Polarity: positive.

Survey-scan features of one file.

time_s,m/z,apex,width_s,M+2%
156,782.574,6.2e3,2,-
156,671.210,6.0e3,2,-
156,594.438,5.8e3,3,-
156,782.410,5.4e3,3,-
156,925.078,5.1e3,2,-
156,749.554,5.1e3,2,-
156,578.055,5.0e3,2,-
156,993.101,5.0e3,2,-
156,594.185,5.0e3,2,-
156,715.785,4.8e3,2,-
156,452.729,4.8e3,3,-
156,587.183,4.8e3,2,-
156,578.684,4.6e3,3,-
156,594.563,4.4e3,3,-
156,749.227,4.4e3,2,-
156,694.925,4.2e3,2,-
157,448.189,1.7e4,2,-
157,207.149,9.5e3,2,-
157,670.923,9.5e3,2,-
157,715.498,9.4e3,2,-
157,621.828,6.2e3,3,-
157,671.778,5.7e3,3,-
157,642.481,5.5e3,2,-
157,642.623,5.1e3,2,-
157,642.335,4.6e3,3,-
157,749.395,4.5e3,2,-
157,671.349,4.4e3,2,-
157,695.071,4.4e3,2,-
157,745.417,8.6e3,2,-
157,605.328,8.0e3,2,-
157,373.214,4.6e3,3,-
157,442.591,7.9e3,2,-
157,403.893,7.1e3,2,-
157,373.218,5.1e3,3,-
157,574.492,4.7e3,2,-
157,392.188,4.5e3,2,-
157,516.779,4.4e3,2,-
158,384.230,7.1e3,2,-
158,456.848,5.9e3,2,-
158,608.310,4.6e3,2,-
158,575.338,6.3e3,2,-
158,456.650,5.3e3,2,-
158,502.215,4.4e3,2,-
158,310.200,6.1e3,2,-
158,677.643,6.1e3,2,-
158,279.096,5.6e3,2,-
158,677.353,5.3e3,2,-
158,677.787,4.6e3,2,-
158,790.242,4.6e3,3,-
158,285.203,4.5e3,2,-
158,733.847,4.4e3,2,-
158,592.937,4.3e3,2,-
159,483.937,7.5e3,2,-
159,725.401,7.1e3,2,-
159,363.207,7.0e3,2,-
159,363.456,5.7e3,2,-
159,190.089,4.3e3,2,-
160,388.253,4.4e4,2,-
160,371.227,2.2e4,2,-
160,350.114,1.2e4,3,-
160,325.192,2.6e4,2,-
160,593.906,1.1e4,2,-
160,594.106,9.5e3,2,-
160,593.707,6.5e3,2,-
160,519.763,5.9e3,2,-
160,409.181,4.9e3,2,-
160,667.093,7.0e3,2,-
160,599.390,6.0e3,2,-
160,666.846,4.6e3,2,-
160,257.979,4.5e3,10,-
160,706.086,4.3e3,2,-
161,687.319,8.4e3,2,-
161,699.350,5.2e3,2,-
161,556.265,1.2e4,2,-
161,272.183,9.7e3,2,-
161,215.125,7.7e3,4,-
161,377.147,7.0e3,2,-
161,672.349,4.7e3,3,-
161,617.361,2.5e4,2,-
161,417.453,1.9e4,2,-
161,417.703,1.6e4,2,-
161,814.916,1.2e4,2,-
161,446.237,4.4e3,3,-
162,291.145,3.5e4,2,-
162,239.966,5.6e3,2,-
162,328.161,5.6e3,2,-
162,537.610,5.5e3,2,-
162,246.170,4.8e3,2,-
162,777.883,3.9e4,2,-
162,777.631,2.5e4,2,-
162,541.286,2.2e4,2,-
162,830.400,4.8e3,3,-
162,330.205,4.6e3,3,-
162,630.099,4.4e3,2,-
162,793.381,4.2e3,3,-
162,758.974,4.9e4,2,-
162,758.773,4.2e4,2,-
162,759.170,4.0e4,3,-
162,948.460,2.4e4,2,-
162,759.373,2.3e4,2,-
